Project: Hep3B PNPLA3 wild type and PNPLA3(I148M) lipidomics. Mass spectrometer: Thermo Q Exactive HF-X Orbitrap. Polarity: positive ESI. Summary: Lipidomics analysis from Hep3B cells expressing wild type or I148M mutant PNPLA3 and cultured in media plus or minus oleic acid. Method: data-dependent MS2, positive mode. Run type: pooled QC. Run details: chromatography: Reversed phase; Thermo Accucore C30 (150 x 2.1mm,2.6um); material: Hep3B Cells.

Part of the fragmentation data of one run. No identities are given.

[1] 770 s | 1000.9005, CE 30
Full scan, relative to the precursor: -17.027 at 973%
#m/z|Height
154.1245|55
180.8260|45
302.7819|194
302.8044|110
355.2993|138
384.3256|999
401.3515|401
425.1005|49
436.2876|54
437.9233|46
523.7032|49
631.0177|48
665.3026|60
704.7875|55
851.7991|69

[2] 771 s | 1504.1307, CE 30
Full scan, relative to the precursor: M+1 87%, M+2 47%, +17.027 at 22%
#m/z|Height
124.9998|25
184.0731|999

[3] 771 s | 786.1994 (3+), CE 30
#m/z|Height
184.0732|999

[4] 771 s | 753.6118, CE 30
#m/z|Height
86.0968|35
184.0731|999
302.7948|63

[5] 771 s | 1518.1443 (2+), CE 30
#m/z|Height
302.7900|999
392.7283|94
478.3253|104
701.3774|93
721.9543|260
729.4556|101
814.8974|92
904.0388|91
1018.7721|90
1079.3125|93

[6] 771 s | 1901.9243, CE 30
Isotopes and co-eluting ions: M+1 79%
#m/z|Height
184.0732|999
185.0764|31
302.7832|107
302.8066|45
603.5319|48
625.5115|23
626.5160|21
722.0527|43

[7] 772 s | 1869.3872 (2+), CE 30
#m/z|Height
262.7870|35
265.2506|47
297.4310|41
302.7862|152
313.2929|42
339.1825|40
459.5100|41
577.5181|236
578.5239|64
603.4818|61
603.5338|999
604.5370|672
605.5397|125
693.2437|42
786.5935|63
1330.8060|43
2916.4443|52
3019.2231|46

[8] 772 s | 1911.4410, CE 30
#m/z|Height
184.0732|999
185.0766|62
302.7808|46
302.8044|34

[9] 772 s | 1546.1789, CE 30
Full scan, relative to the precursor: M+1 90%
#m/z|Height
124.9999|29
184.0731|999
185.0766|65

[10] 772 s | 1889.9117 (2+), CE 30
#m/z|Height
265.2520|68
302.7878|552
432.1222|63
522.3554|63
577.5170|171
578.5203|65
603.5342|999
604.5380|373
605.5430|62
722.2053|184
760.5837|343
761.5856|103
786.5988|697
787.6000|245
885.9547|66
921.1912|63
2976.8015|64
3385.8262|64

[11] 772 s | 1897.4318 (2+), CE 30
#m/z|Height
265.0262|90
302.7888|999
302.8105|143
328.2140|96
361.6715|105
487.6996|96
603.5331|209
722.2539|257
760.5825|411
786.5959|349
1496.8627|114
1954.4291|118
2319.2166|127
2450.1741|111

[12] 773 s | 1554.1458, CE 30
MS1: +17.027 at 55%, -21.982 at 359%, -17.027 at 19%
#m/z|Height
124.9998|30
184.0731|999
185.0765|55

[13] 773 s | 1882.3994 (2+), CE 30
#m/z|Height
265.2512|42
302.7855|157
315.7794|29
570.5430|24
603.5341|999
604.5378|609
605.5399|98
640.7203|24
717.7144|53
717.7791|48
786.5988|41
824.0894|24
933.6249|25
1045.8112|25
1514.7562|29
1555.8652|29
2513.2244|27
2643.2734|31

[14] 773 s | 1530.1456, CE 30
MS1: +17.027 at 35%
#m/z|Height
124.9998|27
184.0732|999

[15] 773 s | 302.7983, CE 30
#m/z|Height
54.6992|494
62.5388|999
69.6284|423
82.7010|436
289.2471|485

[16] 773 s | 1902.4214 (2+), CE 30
#m/z|Height
302.7949|286
391.8366|82
431.4855|94
444.4656|96
603.5341|999
604.5378|482
701.6371|97
760.5815|121
786.5999|930
787.6024|298
1476.8414|107
1611.6476|103
1726.3599|108
1772.8013|120
3335.8235|117

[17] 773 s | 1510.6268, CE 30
#m/z|Height
120.9662|180
121.4764|55
164.0081|450
184.0732|999
185.0766|125
302.7777|167
302.8011|269
441.2357|80
508.2039|65
603.5336|408
604.5365|180
625.5172|336
626.5187|125
716.8260|125
723.4892|97
724.2725|58
816.9359|55
1031.3495|60

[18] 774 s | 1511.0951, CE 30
#m/z|Height
109.1012|101
120.9662|77
121.1012|73
164.0080|180
184.0734|249
265.2524|109
302.7795|74
302.8006|111
339.2878|82
341.3044|447
367.3209|59
577.5180|128
603.4820|71
603.5336|999
604.5348|123
625.5127|116
626.5179|121
627.5323|433

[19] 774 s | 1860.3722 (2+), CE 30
#m/z|Height
265.2525|50
302.7811|53
302.8048|40
308.2944|20
603.5338|999
604.5375|208
605.5411|22
722.3771|27

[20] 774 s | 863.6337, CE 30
#m/z|Height
86.0972|35
138.9192|23
168.9867|20
184.0731|999
185.0766|113
262.2524|35
277.7057|20
279.9648|28
302.7934|200
337.4139|25
367.4384|22
587.3062|25
717.8077|64
761.4097|25
793.1699|25

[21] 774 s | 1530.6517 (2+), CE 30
#m/z|Height
302.7775|33
302.7956|73
504.3431|89
513.3708|23
522.3533|131
600.3011|22
603.5328|71
642.4813|23
653.6484|23
656.2244|25
786.6000|999
787.6024|402
901.7321|23
1074.1353|23
1311.1964|24
1732.7528|24
2185.3391|26
2923.7935|26

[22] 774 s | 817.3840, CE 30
#m/z|Height
135.1165|276
135.1217|191
162.0452|188
259.7610|211
265.2509|231
302.7897|884
325.1780|225
332.7433|205
463.2300|222
603.5333|999
702.8969|379

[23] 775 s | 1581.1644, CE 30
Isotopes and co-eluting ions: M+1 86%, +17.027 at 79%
#m/z|Height
124.9997|26
184.0732|999
185.0764|73
302.7963|75
719.1245|30

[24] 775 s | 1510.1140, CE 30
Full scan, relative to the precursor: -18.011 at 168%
#m/z|Height
120.9662|275
135.1168|53
138.3942|47
164.0081|659
184.0732|999
185.0764|131
265.2521|86
302.7821|94
302.8016|90
339.2889|48
441.2353|88
603.5336|873
604.5383|249
605.5394|67
625.5153|839
723.4924|205
766.5349|87
1010.0469|55

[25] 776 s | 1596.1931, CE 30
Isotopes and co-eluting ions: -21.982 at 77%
#m/z|Height
124.9999|31
184.0731|999

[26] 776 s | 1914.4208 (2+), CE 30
#m/z|Height
302.7807|681
302.8027|610
382.6655|126
603.5333|999
604.5389|271
625.5150|133
626.5177|164
627.5325|135
722.5348|343
786.5968|690
808.5798|186
810.5945|412
978.0494|129
1100.1991|137
1189.3374|126
1233.4812|145
1256.6703|126
2882.1599|162

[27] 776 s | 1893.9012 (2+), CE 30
#m/z|Height
265.2523|47
297.3671|28
302.7956|106
339.2892|26
341.3055|37
603.5339|999
604.5379|365
605.5406|47
625.5131|37
627.5336|82
628.5338|26
653.5470|37
668.4603|27
786.5963|37
1311.9736|30
2417.3811|29
2615.7705|35
2912.6453|28

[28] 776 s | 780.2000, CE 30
#m/z|Height
71.0816|103
184.0731|999
187.8048|99
255.2402|111
302.7815|251
302.8016|230
355.3200|154
397.7015|119
433.1894|113
500.9017|109
533.3549|120
702.2007|186

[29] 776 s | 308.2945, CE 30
#m/z|Height
130.1035|10
199.0817|11
241.0287|11
270.3080|12
271.1654|10
294.1522|11
302.7934|57
308.2942|999

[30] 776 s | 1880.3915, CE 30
#m/z|Height
164.0084|40
184.0731|999
265.2526|61
274.0018|32
290.0031|34
302.7593|33
302.7742|79
302.7967|288
560.5811|36
577.5189|38
603.5331|531
604.5372|155
627.5315|60
722.2857|84
1136.0117|34
1300.5007|35
1332.8203|34
1543.4159|32

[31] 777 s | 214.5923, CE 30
#m/z|Height
88.8668|428
90.0163|398
118.8534|400
140.9510|450
191.0237|999

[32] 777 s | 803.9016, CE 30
#m/z|Height
75.0123|104
125.9276|114
250.8097|109
288.1161|116
302.7874|999
393.1805|122
400.3020|144
603.5278|165
717.8437|259
749.5534|155

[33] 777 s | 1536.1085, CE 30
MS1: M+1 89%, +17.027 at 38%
#m/z|Height
109.1013|82
119.0855|133
121.1012|87
123.1169|86
147.1170|66
184.0731|755
185.0766|65
203.1793|163
302.7744|86
302.7972|296
341.3043|991
603.5342|344
604.5378|255
605.5435|92
627.5334|999
650.5213|69
651.5296|119
717.9165|114

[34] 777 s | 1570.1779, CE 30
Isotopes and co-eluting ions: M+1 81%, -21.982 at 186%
#m/z|Height
124.9998|26
184.0732|999

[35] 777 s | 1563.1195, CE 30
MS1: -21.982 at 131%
#m/z|Height
109.1012|148
121.1014|180
136.4930|111
149.1333|108
184.0732|630
203.1794|180
293.2841|121
302.7952|999
341.3044|958
342.3073|253
367.3200|552
368.3238|232
627.5309|507
628.5355|379
653.5482|366
654.5531|541
722.0635|308
735.7944|110

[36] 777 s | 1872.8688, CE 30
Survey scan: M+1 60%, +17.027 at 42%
#m/z|Height
135.1166|33
184.0729|48
247.2423|54
265.2526|118
302.7899|170
308.2938|42
339.2881|36
341.3055|137
342.3074|24
577.5183|25
603.5341|999
604.5374|396
605.5390|50
627.5330|152
628.5363|61
718.9852|47
1246.0907|23
1647.6277|22

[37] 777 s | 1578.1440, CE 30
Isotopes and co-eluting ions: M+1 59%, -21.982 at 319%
#m/z|Height
124.9999|23
184.0732|999
212.8604|50

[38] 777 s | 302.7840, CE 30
#m/z|Height
66.0455|203
192.1702|232
212.8394|244
212.8501|999
212.8641|358
244.1699|229
302.7847|297

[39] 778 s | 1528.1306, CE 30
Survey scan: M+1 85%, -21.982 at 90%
#m/z|Height
124.9998|31
184.0731|999

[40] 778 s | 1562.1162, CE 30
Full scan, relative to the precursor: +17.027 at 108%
#m/z|Height
109.1013|149
119.0855|160
121.1011|117
131.0853|84
133.1010|114
184.0731|315
203.1792|263
269.2264|94
293.2830|121
302.7771|98
302.7993|250
330.2788|96
341.3046|999
367.3203|796
603.5312|94
604.5361|125
627.5342|775
653.5494|903

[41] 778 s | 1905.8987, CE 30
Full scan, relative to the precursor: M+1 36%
#m/z|Height
184.0732|999
185.0769|36
265.2527|26
302.7917|160
302.8129|25
341.3047|97
603.5338|230
604.5370|79
627.5323|106
628.5377|52
653.5522|24
722.1304|24
722.2048|33

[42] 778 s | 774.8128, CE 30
#m/z|Height
74.0969|27
86.0968|43
184.0730|999
198.0889|25

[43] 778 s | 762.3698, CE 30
#m/z|Height
86.0969|43
184.0731|999
185.0766|252
186.0774|91

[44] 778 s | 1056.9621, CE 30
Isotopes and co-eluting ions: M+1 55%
#m/z|Height
74.0969|999
180.1165|49
302.7761|90
302.7971|498
384.3249|572
393.6712|50
401.3518|204
466.2251|51
722.4631|86
722.5308|114
926.2841|60
937.0196|62
939.8295|55

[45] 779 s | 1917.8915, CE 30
#m/z|Height
184.0732|999
185.0767|54
302.7854|137
302.8080|35
341.3050|122
342.3084|20
603.5341|199
604.5352|55
625.5150|23
627.5338|145
628.5360|59
722.5540|28

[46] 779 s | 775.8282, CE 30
#m/z|Height
86.0969|52
184.0731|999
185.0765|121
198.0886|22

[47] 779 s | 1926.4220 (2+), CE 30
#m/z|Height
277.0909|181
302.7791|643
302.8016|999
341.3043|348
400.5312|185
603.5356|205
627.5355|755
628.5396|203
653.5487|215
721.8759|352
721.9456|259
760.5822|299
786.5946|607
787.5994|183
881.6910|176
1999.7975|228
2789.8982|266
3094.3374|198

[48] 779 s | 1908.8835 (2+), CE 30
#m/z|Height
265.2521|22
269.2253|46
302.7851|121
302.8066|37
330.2780|37
339.2879|26
341.3045|409
342.3075|74
603.4818|30
603.5339|506
604.5381|205
627.5337|999
628.5370|408
629.5381|60
653.5471|47
717.5377|42
2015.7649|26

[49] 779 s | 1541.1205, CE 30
#m/z|Height
184.0731|999
195.5746|71
302.7883|633
341.3045|127
342.3076|155
367.3200|167
368.3243|117
429.6702|72
568.8724|70
603.5330|174
604.5372|210
605.5410|208
628.5360|116
629.5418|166
654.5507|71
722.0886|195
811.9089|71
1320.0319|73

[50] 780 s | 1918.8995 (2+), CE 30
#m/z|Height
302.7856|367
302.8082|79
341.3048|461
342.3080|115
603.5341|641
604.5361|266
605.5356|55
627.4776|64
627.5335|999
628.5372|512
629.5380|153
649.5117|80
653.5479|65
722.1404|120
786.6011|64
852.1719|52
1894.7627|56
3134.6050|55

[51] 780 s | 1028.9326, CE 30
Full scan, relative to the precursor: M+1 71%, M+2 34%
#m/z|Height
105.0698|25
117.0700|32
131.0854|55
145.1010|22
302.7961|45
355.2987|101
367.2986|24
384.3253|999
385.3308|25
401.3518|392
665.5935|40

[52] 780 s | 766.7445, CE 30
#m/z|Height
81.0703|158
120.9662|735
147.0440|92
164.0082|887
184.0735|190
234.7587|109
253.9318|106
259.3178|101
302.7892|999
317.3322|104
362.9414|110
454.6523|111
603.5325|369
625.5139|398
640.3002|113
717.6422|316
717.7113|205

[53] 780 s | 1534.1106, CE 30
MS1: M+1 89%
#m/z|Height
120.9661|42
121.1012|39
135.1167|75
164.0080|115
184.0731|999
185.0763|49
265.2521|151
302.7780|58
302.7997|126
339.2879|40
341.3045|57
603.5338|977
603.5890|44
605.5471|37
625.5137|80
627.5334|56
649.5148|148
718.5580|54

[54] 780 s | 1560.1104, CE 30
#m/z|Height
109.1014|109
133.1013|89
164.0083|139
184.0732|999
203.1792|132
302.7897|532
341.3047|871
342.3080|522
343.3109|94
603.5327|380
605.5486|74
627.5342|502
628.5375|527
629.5381|255
649.5151|151
650.5187|199
651.5266|148
722.5305|163

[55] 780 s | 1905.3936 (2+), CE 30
#m/z|Height
302.7799|283
302.8036|279
341.3049|434
342.3073|75
495.0325|57
603.5337|809
604.5353|299
627.5336|999
628.5368|510
629.5421|106
722.5421|83
722.6083|90
760.5829|79
786.6025|66
1458.1141|71
1495.5480|91
1697.4238|74
2015.8770|64

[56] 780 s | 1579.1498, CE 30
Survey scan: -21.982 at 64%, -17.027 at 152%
#m/z|Height
124.9998|35
184.0732|999
185.0767|55

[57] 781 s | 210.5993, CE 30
#m/z|Height
59.0498|216
68.9143|167
87.0444|287
98.8800|162
105.0336|246
107.0710|203
107.0763|156
147.0506|267
149.0595|999
208.2202|181

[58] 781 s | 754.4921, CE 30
#m/z|Height
184.0731|999
185.0766|144
221.9915|40
262.2526|131
302.7788|101
302.7995|279
318.2023|41
408.2820|48
465.4437|45
517.8159|46
629.2100|55
717.3450|70
717.4206|65

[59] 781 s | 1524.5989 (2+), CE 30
#m/z|Height
295.6772|121
302.7806|497
302.8045|397
341.3044|617
476.4002|120
512.0754|118
543.3421|121
603.5334|460
604.5359|177
615.5347|138
627.5342|999
628.5366|396
717.4824|339
1033.0582|123
1613.7639|144
1839.5258|133
2989.6794|131
3016.4373|128

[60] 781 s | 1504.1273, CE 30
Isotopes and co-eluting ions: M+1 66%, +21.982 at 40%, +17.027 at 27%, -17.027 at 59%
#m/z|Height
124.9998|23
184.0732|999
185.0770|20
